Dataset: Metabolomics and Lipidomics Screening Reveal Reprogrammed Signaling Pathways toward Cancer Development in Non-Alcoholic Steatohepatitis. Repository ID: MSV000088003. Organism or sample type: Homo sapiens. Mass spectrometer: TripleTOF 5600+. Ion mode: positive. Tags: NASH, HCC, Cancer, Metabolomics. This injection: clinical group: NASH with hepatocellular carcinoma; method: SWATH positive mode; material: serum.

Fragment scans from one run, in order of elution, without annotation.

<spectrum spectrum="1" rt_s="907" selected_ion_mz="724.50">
<mzs>710.3865 705.4169 409.1597 719.3488 711.4003 704.3978 717.3611 425.1331 718.4756 706.4092 702.4304 701.3919 706.2967 712.3925 713.4186 703.3844 703.5624 702.3638 707.4210 718.3848 596.3892 184.0719 715.2560 707.3393 708.4299 383.3266 691.3915 720.4999</mzs>
<intensities>1.00 0.98 0.71 0.71 0.66 0.55 0.52 0.49 0.48 0.43 0.43 0.40 0.39 0.38 0.37 0.36 0.35 0.32 0.31 0.29 0.29 0.29 0.28 0.28 0.28 0.26 0.25 0.25</intensities>
</spectrum>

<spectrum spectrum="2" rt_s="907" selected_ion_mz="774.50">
<mzs>772.5317 769.4754 757.3736 770.5014 755.4572 759.2377 409.1693 753.4358 771.4123 761.4180 761.3522 750.4420 763.2145 754.3691 766.6656 752.3729 763.3657 760.2369 770.4354 425.1317 769.9628 416.2191 751.3635 761.5593 759.3726 768.5078 762.3748 766.3415</mzs>
<intensities>1.00 0.36 0.28 0.27 0.21 0.21 0.21 0.21 0.20 0.20 0.20 0.20 0.19 0.19 0.18 0.17 0.17 0.17 0.16 0.16 0.16 0.15 0.15 0.15 0.14 0.13 0.13 0.13</intensities>
</spectrum>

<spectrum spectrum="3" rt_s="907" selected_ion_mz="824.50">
<mzs>816.5599 817.5684 818.4672 811.4565 425.1423 120.0806 817.2822 807.4338 805.4051 818.5831 820.4318 817.4143 815.3372 814.5341 416.2113 800.4320 806.5686 808.4160 813.3645 812.5105 810.4500 807.3331 409.1550</mzs>
<intensities>1.00 0.54 0.31 0.28 0.26 0.24 0.23 0.23 0.21 0.19 0.19 0.18 0.18 0.17 0.17 0.16 0.16 0.15 0.15 0.14 0.14 0.14 0.14</intensities>
</spectrum>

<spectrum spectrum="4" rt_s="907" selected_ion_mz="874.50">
<mzs>860.5898 416.2112 861.5912 120.0804 702.3406 859.2753 863.5067 857.5552 856.5554 858.0753 857.0192 866.6907 853.6237 136.0753 864.0024 853.7982 852.4081 417.2160 853.4812 803.4444 248.1231 855.5646 851.4566 556.2692 860.2782 854.3824 872.4544</mzs>
<intensities>1.00 0.57 0.44 0.38 0.29 0.29 0.27 0.27 0.25 0.24 0.24 0.24 0.24 0.23 0.23 0.23 0.22 0.22 0.21 0.20 0.20 0.20 0.19 0.18 0.18 0.18 0.17</intensities>
</spectrum>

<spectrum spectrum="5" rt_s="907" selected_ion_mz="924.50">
<mzs>904.6137 416.2100 910.5356 922.4791 120.0788 918.5197 919.4674 913.3767 908.4667 921.6528 908.7795 905.6105 816.4360 248.1212 918.3851 917.9543 702.3344 902.0054 147.0751 924.4872 398.2006 885.0483 910.2441 914.4881 901.4272 740.3346 922.0150 910.9710</mzs>
<intensities>1.00 0.95 0.70 0.69 0.53 0.49 0.49 0.49 0.42 0.40 0.40 0.38 0.38 0.37 0.37 0.37 0.37 0.37 0.35 0.34 0.34 0.33 0.32 0.32 0.32 0.31 0.30 0.30</intensities>
</spectrum>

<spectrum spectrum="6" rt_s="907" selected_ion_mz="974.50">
<mzs>416.2079 970.5701 969.5743 965.5415 120.0807 288.1559 702.3458 971.5867 969.0218 971.9642 972.1680 645.3112 967.8203 944.4598 967.9631 684.3443 958.4846 968.3985 968.6137 966.5115 398.2018 971.8668 740.3214 972.5474 958.1894 963.5699 248.1227 971.1657</mzs>
<intensities>1.00 0.94 0.84 0.53 0.52 0.52 0.49 0.46 0.45 0.42 0.41 0.37 0.36 0.36 0.35 0.34 0.33 0.32 0.32 0.31 0.31 0.30 0.30 0.29 0.28 0.28 0.27 0.26</intensities>
</spectrum>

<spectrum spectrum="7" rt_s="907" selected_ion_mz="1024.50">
<mzs>416.2155 702.3464 1013.6012 684.3304 120.0813 248.1236 1021.5402 1007.4817 703.3505 288.1581 1011.5051 417.2178 147.0768 1013.9615 1010.5427 816.4260 1019.9868 1004.4868 1009.5954 398.2036 1020.5745 1004.1096 645.3294 136.0770 1006.3336 1011.6082 1021.7922 944.4806</mzs>
<intensities>1.00 0.52 0.36 0.29 0.29 0.25 0.24 0.23 0.22 0.22 0.22 0.21 0.21 0.20 0.20 0.20 0.20 0.20 0.19 0.19 0.19 0.18 0.18 0.18 0.17 0.17 0.17 0.16</intensities>
</spectrum>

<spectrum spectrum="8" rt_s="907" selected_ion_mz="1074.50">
<mzs>416.2155 702.3425 288.1580 1057.5819 556.2712 703.3533 1067.1958 1066.5416 454.1757 248.1276 398.1993 1054.5924 1062.5460 1064.5089 1065.5918 417.2193 1072.9395 1060.0865 1055.6050 1064.0674 645.3185</mzs>
<intensities>1.00 0.31 0.23 0.23 0.22 0.21 0.20 0.20 0.20 0.19 0.19 0.18 0.18 0.17 0.17 0.17 0.17 0.17 0.17 0.16 0.16</intensities>
</spectrum>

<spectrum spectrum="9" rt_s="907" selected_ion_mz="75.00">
<mzs>59.0503 69.0440 53.0028 72.0790 60.0528 70.0644 55.0556 60.0825 61.0344 58.0635</mzs>
<intensities>1.00 0.30 0.25 0.16 0.12 0.12 0.11 0.08 0.07 0.05</intensities>
</spectrum>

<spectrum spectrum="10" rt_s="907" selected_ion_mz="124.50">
<mzs>118.0863 58.0653 59.0486 73.0661 59.0729 65.0392 91.0550 121.0263 122.0941 77.0399 93.0538 114.0914 72.0812 55.0551 84.9590 104.0672 108.0801 117.0645 60.0492 107.0733 67.0525 85.0654 61.0303 53.0390 103.0554 95.0848 109.0689 105.0678</mzs>
<intensities>1.00 0.74 0.31 0.26 0.24 0.21 0.20 0.19 0.18 0.17 0.14 0.14 0.14 0.11 0.09 0.09 0.09 0.09 0.08 0.08 0.07 0.07 0.06 0.06 0.06 0.06 0.06 0.06</intensities>
</spectrum>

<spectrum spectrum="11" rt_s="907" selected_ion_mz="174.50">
<mzs>149.0225 158.1519 135.0432 135.1020 131.0840 152.0591 107.0475 141.0782 91.0539 161.0979 158.0950 130.0655 163.0384 137.0665 84.9569 105.0674 162.1045 65.0371 107.0852 159.1010 145.0742 121.0785 122.0605 156.0806 167.0701 112.8945 159.1510 160.0919</mzs>
<intensities>1.00 0.68 0.48 0.26 0.26 0.26 0.25 0.22 0.22 0.21 0.21 0.19 0.19 0.19 0.19 0.18 0.18 0.17 0.17 0.16 0.16 0.16 0.16 0.15 0.15 0.15 0.14 0.14</intensities>
</spectrum>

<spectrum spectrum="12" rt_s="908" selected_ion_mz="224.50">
<mzs>149.0236 205.1599 220.1814 177.0525 159.0657 165.0558 214.0901 209.1523 217.1068 145.1021 129.0699 206.1610 141.0021 219.1751 55.0540 93.0686 91.0527 177.1266 128.0620 79.0516 111.1154 107.0836 150.0275 133.1025 77.0381 95.0833 215.1630 222.1153</mzs>
<intensities>1.00 0.94 0.38 0.29 0.27 0.27 0.25 0.25 0.23 0.22 0.22 0.22 0.19 0.19 0.18 0.17 0.17 0.16 0.16 0.16 0.16 0.15 0.15 0.15 0.14 0.14 0.14 0.14</intensities>
</spectrum>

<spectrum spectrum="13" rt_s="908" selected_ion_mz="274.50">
<mzs>149.0233 256.3000 150.0263 121.0275 205.0876 257.3033</mzs>
<intensities>1.00 0.22 0.12 0.05 0.05 0.05</intensities>
</spectrum>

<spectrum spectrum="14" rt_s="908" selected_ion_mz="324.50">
<mzs>277.2149 312.3230 314.3442 209.1187 237.1108 311.1835 98.9824 251.0036 305.1603 174.9927 295.2242 285.2065 112.8939 304.2289 313.3259 287.1996 293.2111 275.2100 81.0680 135.1178 278.2182 133.0967 213.0979 279.1913 311.2136 91.0515 259.2054 185.1231</mzs>
<intensities>1.00 0.91 0.71 0.57 0.41 0.41 0.37 0.36 0.32 0.29 0.28 0.27 0.27 0.25 0.23 0.23 0.21 0.20 0.20 0.19 0.19 0.18 0.18 0.18 0.17 0.17 0.16 0.16</intensities>
</spectrum>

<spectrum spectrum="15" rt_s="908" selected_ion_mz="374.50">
<mzs>351.1944 105.0699 149.0226 368.2837 367.1953 352.1933 353.1994 121.0637 355.0712 361.2581 356.2723 369.2134 365.1773 354.2414 369.2783 193.1217 365.2607 355.2216 167.0349 129.0568 133.1016 119.0470 267.0019 371.3074 358.2239 357.2904 112.8949 371.2210</mzs>
<intensities>1.00 0.66 0.40 0.36 0.31 0.27 0.23 0.17 0.12 0.12 0.12 0.12 0.11 0.11 0.11 0.10 0.10 0.10 0.10 0.10 0.10 0.10 0.09 0.09 0.09 0.09 0.08 0.08</intensities>
</spectrum>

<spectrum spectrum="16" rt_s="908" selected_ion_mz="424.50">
<mzs>409.1664 387.1819 410.1677 105.0683 267.1233 121.0634 419.2298 411.1649 388.1858 341.1971 421.2329 415.2137 147.0642 119.0822 411.2285 413.2437 408.3077 417.2021 416.2147 403.2387 422.2644 385.2545 219.1735 285.1364 409.2768 405.2723 381.3040 221.0868</mzs>
<intensities>1.00 0.73 0.43 0.35 0.33 0.27 0.24 0.18 0.18 0.17 0.17 0.17 0.13 0.12 0.11 0.11 0.11 0.10 0.10 0.10 0.10 0.09 0.09 0.09 0.09 0.09 0.09 0.09</intensities>
</spectrum>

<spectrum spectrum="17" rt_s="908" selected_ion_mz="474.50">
<mzs>458.3493 453.1681 341.0196 445.1207 455.2708 429.0933 446.1213 459.2357 469.2587 147.0649 471.2618 465.2759 467.3026 459.3546 369.1256 456.2794 430.0883 461.2802 342.0244 221.0837 463.2495 447.1195 470.3225 457.1906 463.3270 454.1752 451.2554 472.2810</mzs>
<intensities>1.00 0.56 0.53 0.43 0.29 0.26 0.23 0.23 0.23 0.22 0.19 0.19 0.19 0.18 0.18 0.17 0.16 0.16 0.15 0.14 0.13 0.13 0.13 0.13 0.13 0.13 0.12 0.12</intensities>
</spectrum>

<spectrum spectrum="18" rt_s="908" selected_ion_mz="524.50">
<mzs>281.0532 503.1025 519.3017 282.0501 501.2748 515.2861 512.2150 513.2771 507.2985 511.2620 521.1292 519.1409 147.0669 505.3275 504.1109 517.2919 503.2896 505.1009 511.2072 415.0317 299.0654 326.9691 505.2782 502.3040 283.0485 489.3111 221.0798 519.2488</mzs>
<intensities>1.00 0.53 0.28 0.26 0.26 0.26 0.26 0.25 0.24 0.23 0.21 0.21 0.21 0.21 0.19 0.19 0.18 0.18 0.17 0.16 0.16 0.15 0.14 0.13 0.13 0.13 0.12 0.12</intensities>
</spectrum>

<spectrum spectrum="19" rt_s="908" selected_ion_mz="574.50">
<mzs>555.2667 559.3200 557.2924 569.2867 569.2057 571.3057 560.3243 563.3663 553.2503 464.2806 570.2171 562.3264 558.2943 563.2138 564.3246 552.3628 561.3106 551.2083 556.3991 551.3057 563.3095 397.0809 567.1691 553.3160 279.2303 565.3043 561.4222 445.1828</mzs>
<intensities>1.00 0.94 0.88 0.84 0.69 0.65 0.62 0.58 0.56 0.56 0.53 0.51 0.49 0.48 0.48 0.48 0.47 0.46 0.41 0.41 0.37 0.34 0.34 0.33 0.32 0.30 0.29 0.29</intensities>
</spectrum>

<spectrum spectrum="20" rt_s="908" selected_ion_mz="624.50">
<mzs>610.1841 611.1852 355.0686 612.1796 601.3089 615.2985 601.1667 607.3508 613.3214 611.3309 356.0693 617.3566 605.3220 608.3531 603.3263 614.3083 299.1375 612.3444 602.3289 617.4426 613.1974 397.0736 317.1818 616.3157 602.1655 615.1887 377.3022 313.1528</mzs>
<intensities>1.00 0.58 0.50 0.47 0.37 0.36 0.35 0.33 0.27 0.26 0.25 0.25 0.22 0.22 0.21 0.21 0.19 0.19 0.17 0.17 0.16 0.15 0.14 0.14 0.14 0.14 0.14 0.13</intensities>
</spectrum>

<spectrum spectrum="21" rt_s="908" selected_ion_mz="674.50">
<mzs>652.3595 657.3325 651.3747 662.3971 661.3951 429.0873 659.3678 661.3211 670.3497 481.1293 355.0645 669.2930 659.2780 667.3519 672.3560 342.0181 658.4076 671.3464 430.0937 664.3461 653.2331 653.3992 484.2612 409.1671 481.2617 665.2674 665.3547</mzs>
<intensities>1.00 0.84 0.81 0.77 0.76 0.69 0.52 0.45 0.44 0.43 0.42 0.42 0.41 0.40 0.37 0.35 0.34 0.33 0.33 0.33 0.33 0.33 0.33 0.31 0.31 0.30 0.30</intensities>
</spectrum>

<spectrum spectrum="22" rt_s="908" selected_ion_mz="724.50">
<mzs>705.4229 707.3126 719.3463 708.3992 717.3615 409.1643 712.3861 703.3840 710.3887 715.3423 425.1370 651.3505 707.3846 701.3679 711.3876 709.4396 705.3394 713.4371 700.4594 706.3203 702.3481 704.5568 339.2033 628.4767 715.2402 709.3732 704.4878 721.4053</mzs>
<intensities>1.00 0.88 0.77 0.75 0.74 0.70 0.70 0.63 0.59 0.57 0.55 0.53 0.51 0.50 0.45 0.42 0.42 0.42 0.41 0.39 0.39 0.39 0.38 0.36 0.36 0.35 0.35 0.34</intensities>
</spectrum>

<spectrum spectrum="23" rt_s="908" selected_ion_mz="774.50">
<mzs>772.5377 759.2273 758.2294 409.1629 763.3823 753.3052 762.3807 757.3495 755.3785 757.4379 767.4549 766.4717 754.4638 760.9078 758.4434 769.2628 751.4637 750.4241 761.4606 755.3050 765.4485 770.5529 751.3286 771.4103 756.3723 425.1495 768.3883 762.5177</mzs>
<intensities>1.00 0.46 0.42 0.41 0.41 0.40 0.39 0.37 0.36 0.29 0.29 0.27 0.27 0.26 0.26 0.26 0.25 0.24 0.24 0.23 0.23 0.23 0.23 0.22 0.22 0.20 0.19 0.19</intensities>
</spectrum>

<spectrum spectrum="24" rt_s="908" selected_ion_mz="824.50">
<mzs>816.5668 817.5676 425.1332 821.4950 818.5693 416.2159 120.0835 802.5103 702.3403 807.4276 812.5121 800.2123 785.3570 809.4791 801.4178 815.5291 803.4165 813.4361 805.3550 808.2611 816.4262 804.3945 822.4484 815.3660 805.4067 821.0247 248.1234 769.2419</mzs>
<intensities>1.00 0.85 0.47 0.44 0.41 0.38 0.37 0.34 0.33 0.32 0.30 0.29 0.29 0.28 0.28 0.27 0.27 0.25 0.25 0.25 0.24 0.24 0.23 0.23 0.23 0.22 0.21 0.21</intensities>
</spectrum>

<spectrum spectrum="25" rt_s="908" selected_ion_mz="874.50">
<mzs>860.5910 861.5869 859.2707 416.2074 579.5458 120.0790 763.3877 863.2133 577.5327 872.1918 851.4712 865.4435 859.5947 855.2905 702.3342 417.2107 867.6683 857.5369 854.3996 856.4504 866.1524 856.5494 854.1538 856.2029 850.4554 842.3475 863.6981 861.4664</mzs>
<intensities>1.00 0.37 0.35 0.32 0.32 0.30 0.27 0.25 0.24 0.22 0.21 0.20 0.19 0.19 0.19 0.19 0.18 0.18 0.18 0.18 0.18 0.18 0.18 0.18 0.18 0.18 0.18 0.18</intensities>
</spectrum>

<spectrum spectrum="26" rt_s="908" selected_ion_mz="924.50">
<mzs>904.6168 416.2150 120.0792 905.6157 909.5347 906.6118 922.5285 901.9334 921.5128 908.4884 911.3939 910.6619 909.3911 906.2570 816.4088 136.0767 908.1273 913.8336 921.3870 922.9279 900.5766 248.1241 917.5557 908.7875 921.9961 910.2621 891.4971</mzs>
<intensities>1.00 0.73 0.57 0.49 0.46 0.40 0.37 0.35 0.31 0.31 0.31 0.30 0.29 0.27 0.27 0.26 0.25 0.24 0.23 0.23 0.23 0.22 0.22 0.22 0.21 0.21 0.21</intensities>
</spectrum>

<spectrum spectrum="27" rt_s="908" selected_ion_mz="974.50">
<mzs>416.2122 965.5359 702.3447 969.5679 120.0795 970.5887 972.1354 971.5280 703.3411 288.1555 968.3856 248.1264 970.3116 958.0081 966.5190 969.0504 971.3441 972.5595 147.0769 684.3262 136.0765 969.6352 972.7335 969.2632 970.1555 954.4841 685.3331 965.7054</mzs>
<intensities>1.00 0.62 0.57 0.55 0.55 0.49 0.42 0.42 0.38 0.37 0.36 0.36 0.35 0.35 0.34 0.34 0.33 0.32 0.32 0.32 0.31 0.31 0.31 0.31 0.30 0.30 0.29 0.29</intensities>
</spectrum>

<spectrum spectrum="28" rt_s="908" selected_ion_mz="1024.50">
<mzs>416.2151 702.3431 1005.1135 1009.5613 120.0824 684.3353 1006.6760 1010.5892 417.2216 288.1551 398.2038 248.1239 556.2676 1015.6074 1024.5016 136.0765 1004.9365 703.3355 1022.7005 1022.2803 944.4730 1021.8362 147.0777 1005.5093 1019.3348 645.3210</mzs>
<intensities>1.00 0.58 0.38 0.36 0.32 0.29 0.29 0.28 0.28 0.27 0.26 0.25 0.24 0.24 0.23 0.23 0.22 0.22 0.22 0.21 0.21 0.20 0.20 0.20 0.19 0.19</intensities>
</spectrum>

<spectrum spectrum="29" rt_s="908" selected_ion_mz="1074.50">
<mzs>416.2145 702.3425 1057.6277 684.3309 288.1541 1066.0840 1059.5146 1060.5527 248.1241 1069.5653 1072.6162 1063.5577 816.4224 1055.5912 1061.0179 1050.6881 1063.2886 1043.5295 1054.9841 1058.6270 1051.8445 703.3436 1053.5834</mzs>
<intensities>1.00 0.46 0.30 0.27 0.26 0.24 0.24 0.22 0.22 0.22 0.22 0.21 0.20 0.20 0.20 0.20 0.20 0.20 0.20 0.19 0.18 0.18 0.18</intensities>
</spectrum>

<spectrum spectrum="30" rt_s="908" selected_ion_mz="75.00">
<mzs>59.0489 69.0449 60.0516 72.0769 53.0024 72.0412 53.0383 61.0290 58.0273 58.0643 70.0644 56.0492 60.0824</mzs>
<intensities>1.00 0.22 0.17 0.15 0.13 0.11 0.09 0.06 0.06 0.05 0.05 0.05 0.04</intensities>
</spectrum>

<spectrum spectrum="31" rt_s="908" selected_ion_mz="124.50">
<mzs>118.0858 58.0645 73.0640 59.0483 65.0380 72.0814 59.0715 107.0659 121.0273 114.0910 77.0373 121.0863 116.0484 108.0810 91.0509 122.0957 122.0302 58.0281 109.0969 79.0531 111.0407 89.0563 55.0543 92.0524 119.0856 69.0679 70.0640 109.0143</mzs>
<intensities>1.00 0.75 0.36 0.27 0.24 0.18 0.16 0.16 0.16 0.15 0.14 0.11 0.10 0.10 0.09 0.09 0.09 0.07 0.07 0.07 0.07 0.07 0.07 0.06 0.06 0.06 0.06 0.06</intensities>
</spectrum>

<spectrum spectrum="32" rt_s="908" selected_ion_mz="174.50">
<mzs>158.1518 149.0217 135.0422 151.1000 93.0644 150.0275 84.9589 107.0489 163.0354 130.0631 105.0702 142.0725 158.0852 170.0975 136.0454 145.0639 153.1237 129.0687 172.1046 150.1284 163.1178 117.0709 133.0630 133.0994 73.0628 162.1131 155.1012 121.0273</mzs>
<intensities>1.00 0.75 0.45 0.22 0.21 0.20 0.19 0.18 0.18 0.17 0.14 0.14 0.14 0.14 0.14 0.14 0.14 0.14 0.12 0.12 0.12 0.12 0.11 0.11 0.11 0.11 0.11 0.10</intensities>
</spectrum>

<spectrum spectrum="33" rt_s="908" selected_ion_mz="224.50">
<mzs>149.0246 205.1604 220.1832 159.0680 165.0588 177.1287 207.1716 214.0918 219.1762 150.0269 91.0537 93.0710 121.0651 177.0565 217.1076 145.1000 221.1866 77.0380 155.0690 133.1013 209.1566 209.1089 173.0772 131.0957 129.0727 201.1337 210.1863 141.0026</mzs>
<intensities>1.00 0.92 0.61 0.52 0.38 0.38 0.36 0.33 0.32 0.30 0.29 0.28 0.27 0.27 0.27 0.26 0.23 0.23 0.22 0.21 0.21 0.21 0.20 0.20 0.19 0.19 0.19 0.19</intensities>
</spectrum>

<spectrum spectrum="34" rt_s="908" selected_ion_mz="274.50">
<mzs>149.0241 256.3019 150.0270 205.0887 201.0472 257.3078 149.1333</mzs>
<intensities>1.00 0.20 0.10 0.08 0.06 0.05 0.04</intensities>
</spectrum>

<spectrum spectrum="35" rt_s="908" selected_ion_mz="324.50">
<mzs>277.2164 312.3274 314.3428 311.1858 237.1119 295.2250 98.9839 209.1168 174.9897 317.1171 279.2334 313.3245 112.8962 321.1380 278.2197 285.1999 312.1880 287.2020 315.3468 121.1021 259.2043 135.1168 255.1187 313.2335 293.1718 304.2267 307.1810 293.2151</mzs>
<intensities>1.00 0.85 0.75 0.51 0.49 0.42 0.42 0.41 0.29 0.27 0.27 0.26 0.25 0.24 0.22 0.22 0.21 0.21 0.20 0.19 0.19 0.18 0.17 0.17 0.17 0.17 0.16 0.16</intensities>
</spectrum>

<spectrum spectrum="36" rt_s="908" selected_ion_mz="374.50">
<mzs>351.1924 105.0696 352.1996 353.1941 149.0217 368.2768 367.1916 355.2328 365.1608 358.2942 370.2936 354.2359 361.2225 355.0660 371.2236 356.2776 129.0535 231.1813 299.2137 371.1054 121.0646 277.2106 366.1649 354.3136 147.0638 359.2941 369.1589 345.2333</mzs>
<intensities>1.00 0.76 0.42 0.36 0.31 0.31 0.26 0.25 0.17 0.14 0.13 0.13 0.13 0.13 0.12 0.11 0.11 0.10 0.10 0.10 0.09 0.09 0.09 0.09 0.08 0.08 0.08 0.08</intensities>
</spectrum>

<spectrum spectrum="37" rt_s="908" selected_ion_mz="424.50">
<mzs>409.1621 387.1793 105.0693 267.1223 121.0639 410.1615 388.1861 421.2235 341.2016 285.1295 119.0837 417.2147 401.1792 112.8932 268.1206 419.2339 415.2075 412.1989 418.2184 147.0645 400.2091 413.2551 413.2134 411.2875 185.1191 221.0817 323.1894 420.2205</mzs>
<intensities>1.00 0.81 0.51 0.49 0.39 0.34 0.25 0.21 0.17 0.15 0.15 0.15 0.14 0.13 0.12 0.12 0.12 0.12 0.11 0.11 0.11 0.10 0.10 0.10 0.10 0.10 0.10 0.10</intensities>
</spectrum>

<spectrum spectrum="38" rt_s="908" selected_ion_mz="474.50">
<mzs>458.3495 453.1683 445.1127 341.0170 429.0911 455.2675 459.3497 471.2883 446.1216 467.0936 147.0659 342.0215 459.1984 460.2933 454.1779 221.0872 465.2548 430.0936 466.2890 461.1925 457.2711 369.1198 469.2906 464.2859 451.2103 455.1807 431.0880 295.1042</mzs>
<intensities>1.00 0.73 0.62 0.56 0.50 0.31 0.27 0.27 0.27 0.26 0.25 0.25 0.24 0.23 0.22 0.20 0.20 0.20 0.19 0.18 0.18 0.17 0.17 0.17 0.16 0.16 0.15 0.15</intensities>
</spectrum>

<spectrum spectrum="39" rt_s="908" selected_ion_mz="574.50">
<mzs>569.1934 559.3012 556.3997 551.2238 565.2812 561.3285 567.1651 572.3409 557.3207 553.3023 563.3486 571.2944 445.1904 552.3035 554.3192 572.1102 464.2782 385.3234 567.2698 570.1939 571.4190 569.3150 560.3195 555.1030 563.2066 566.3820 446.1721 570.2961</mzs>
<intensities>1.00 0.99 0.72 0.69 0.67 0.60 0.57 0.49 0.48 0.48 0.47 0.43 0.42 0.39 0.39 0.39 0.36 0.35 0.34 0.34 0.34 0.33 0.33 0.33 0.31 0.31 0.30 0.30</intensities>
</spectrum>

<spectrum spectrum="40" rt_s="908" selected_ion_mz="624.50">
<mzs>610.1854 611.1872 355.0710 612.1807 601.1712 613.3121 601.3261 607.3415 356.0719 617.3577 613.1827 299.1409 611.3274 615.4448 313.1548 281.0511 615.3159 604.3293 397.0809 607.3015 621.3649 608.3568 357.0691 612.3495 395.3181 614.1887 614.3117 221.0838</mzs>
<intensities>1.00 0.70 0.60 0.50 0.36 0.35 0.27 0.26 0.20 0.20 0.19 0.19 0.18 0.18 0.17 0.17 0.17 0.16 0.16 0.16 0.16 0.15 0.14 0.14 0.14 0.13 0.13 0.13</intensities>
</spectrum>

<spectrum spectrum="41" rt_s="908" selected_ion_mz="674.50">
<mzs>651.3671 429.0905 652.3715 657.3426 481.1321 661.3917 667.3081 659.3063 662.4003 665.3324 653.3883 661.3013 670.3842 672.3079 341.0201 653.2452 664.3733 652.3018 480.1300 663.3686 664.1669 133.0875 651.2408 355.0685 485.3374 409.1465 668.4910 655.4128</mzs>
<intensities>1.00 0.62 0.61 0.59 0.59 0.55 0.48 0.45 0.44 0.43 0.42 0.41 0.40 0.39 0.34 0.33 0.31 0.28 0.27 0.27 0.26 0.26 0.26 0.25 0.25 0.24 0.24 0.24</intensities>
</spectrum>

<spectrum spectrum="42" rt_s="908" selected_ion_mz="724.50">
<mzs>710.3704 705.4130 703.5770 702.3621 714.4477 719.3441 706.4314 717.3503 701.3477 703.3418 711.3837 401.3519 409.1636 707.3311 184.0735 718.3774 425.1324 703.4333 721.3849 715.3344 716.3339 712.3700 713.3007 720.4310 716.4832 482.3117 541.3665 710.2544</mzs>
<intensities>1.00 0.90 0.80 0.76 0.70 0.67 0.64 0.64 0.60 0.59 0.58 0.55 0.54 0.52 0.51 0.48 0.47 0.45 0.42 0.41 0.41 0.41 0.41 0.40 0.39 0.39 0.39 0.38</intensities>
</spectrum>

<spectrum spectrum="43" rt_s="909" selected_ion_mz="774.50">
<mzs>772.5362 766.4387 409.1618 763.3768 769.5269 760.2176 425.1383 758.3701 759.2384 758.2104 766.2916 761.3951 755.3682 750.4539 769.4095 758.5588 753.3522 120.0805 761.2083 735.4164 769.3230 771.4307 753.4390 765.4771 751.3005 281.0507 757.3942</mzs>
<intensities>1.00 0.55 0.43 0.39 0.39 0.37 0.35 0.34 0.27 0.26 0.26 0.25 0.24 0.23 0.22 0.21 0.20 0.20 0.19 0.19 0.19 0.19 0.18 0.18 0.17 0.17 0.17</intensities>
</spectrum>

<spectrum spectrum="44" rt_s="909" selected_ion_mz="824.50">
<mzs>816.5583 817.5799 120.0810 816.4462 803.3649 807.4098 812.4876 425.1362 416.2110 818.4829 821.4405 809.3865 819.4727 806.6013 813.5106 815.4076 804.1215 821.3456 802.3344 820.4963 398.1956 759.3923 817.8591 814.3530 133.0843 814.5115 818.5941 667.3184</mzs>
<intensities>1.00 0.45 0.32 0.30 0.25 0.25 0.24 0.24 0.19 0.18 0.17 0.17 0.16 0.16 0.16 0.16 0.15 0.15 0.15 0.14 0.14 0.14 0.13 0.13 0.13 0.12 0.12 0.12</intensities>
</spectrum>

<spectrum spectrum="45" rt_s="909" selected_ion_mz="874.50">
<mzs>860.5894 416.2137 861.5590 864.5646 120.0808 856.5608 851.4210 854.4902 860.2545 858.5380 859.2689 861.4538 855.4987 853.4811 868.2640 864.3947 248.1214 673.4454 702.3371 857.0479 862.6207 866.4980 863.2523 865.4976 867.5165 841.5441 868.5156 867.4035</mzs>
<intensities>1.00 0.42 0.36 0.33 0.29 0.26 0.25 0.25 0.25 0.24 0.23 0.23 0.22 0.22 0.21 0.21 0.20 0.20 0.20 0.20 0.19 0.19 0.19 0.18 0.17 0.17 0.17 0.17</intensities>
</spectrum>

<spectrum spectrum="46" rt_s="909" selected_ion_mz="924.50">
<mzs>904.6064 416.2169 921.5166 120.0801 905.6441 136.0758 702.3459 906.6223 906.2747 922.5333 919.4292 908.3071 909.5087 903.5976 921.0517 919.7668 918.5571 884.2933 892.4583 907.2428 920.2190 882.5283 908.4575 909.0660 678.4163 913.2419 911.2719 909.2253</mzs>
<intensities>1.00 0.90 0.62 0.59 0.49 0.46 0.45 0.45 0.44 0.44 0.41 0.41 0.39 0.37 0.36 0.35 0.35 0.34 0.33 0.32 0.32 0.32 0.31 0.31 0.29 0.29 0.29 0.29</intensities>
</spectrum>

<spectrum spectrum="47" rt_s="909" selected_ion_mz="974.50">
<mzs>416.2119 970.5689 969.5650 120.0780 702.3434 288.1525 966.5310 970.1110 972.1951 970.2390 248.1222 955.5564 556.2628 684.3293 954.1972 968.4788 816.4221 972.5448 136.0734 966.3867 965.9352 970.8978 970.7373 972.0462 969.0776 965.5445 970.3439 971.0497</mzs>
<intensities>1.00 0.83 0.52 0.44 0.43 0.38 0.38 0.36 0.36 0.35 0.34 0.32 0.31 0.29 0.27 0.26 0.26 0.25 0.25 0.25 0.24 0.24 0.24 0.24 0.24 0.24 0.24 0.23</intensities>
</spectrum>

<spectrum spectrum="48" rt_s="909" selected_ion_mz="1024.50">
<mzs>416.2151 702.3342 1013.5975 1010.5510 1021.1660 120.0787 288.1540 1006.6268 1008.3157 248.1229 1007.4719 398.2037 1004.5617 1009.5817 1020.5261 703.3574 944.4733 1011.0580 1014.6109 999.5688 1020.8881 417.2156 136.0760 1020.6589 1018.6305 147.0741 1011.4210 1009.2689</mzs>
<intensities>1.00 0.63 0.50 0.33 0.33 0.33 0.32 0.30 0.30 0.29 0.29 0.27 0.24 0.23 0.23 0.22 0.22 0.22 0.21 0.21 0.21 0.20 0.20 0.20 0.20 0.20 0.20 0.20</intensities>
</spectrum>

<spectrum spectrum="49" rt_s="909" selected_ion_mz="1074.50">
<mzs>416.2132 702.3519 1057.5985 417.2202 288.1548 248.1245 1053.6141 1051.4104 1058.6097 1061.2894 1068.0607 1060.9742 1051.3151 1056.3727 1068.5287 1051.0905 556.2744 645.3196 1070.5195</mzs>
<intensities>1.00 0.41 0.39 0.37 0.33 0.31 0.30 0.30 0.26 0.26 0.25 0.24 0.22 0.21 0.20 0.20 0.20 0.19 0.19</intensities>
</spectrum>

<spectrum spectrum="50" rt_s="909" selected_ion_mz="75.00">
<mzs>59.0481 69.0435 61.0395 60.0797 53.0017 72.0812 60.0483 53.0374 65.0261 58.8703 73.0692 70.0647</mzs>
<intensities>1.00 0.19 0.12 0.11 0.10 0.09 0.09 0.07 0.07 0.06 0.05 0.05</intensities>
</spectrum>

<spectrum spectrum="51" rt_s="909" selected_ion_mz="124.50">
<mzs>118.0858 58.0659 59.0489 122.0969 77.0402 65.0391 59.0710 73.0640 121.0304 55.0541 91.0521 79.0562 108.0823 109.0101 120.0811 109.0828 93.0557 114.0902 115.0587 119.0883 107.0711 51.0237 72.0785 110.0581 121.0746 118.0619 86.0976 93.0375</mzs>
<intensities>1.00 0.96 0.52 0.32 0.29 0.28 0.24 0.23 0.21 0.17 0.15 0.15 0.14 0.14 0.11 0.11 0.10 0.10 0.10 0.10 0.09 0.09 0.09 0.09 0.08 0.07 0.07 0.07</intensities>
</spectrum>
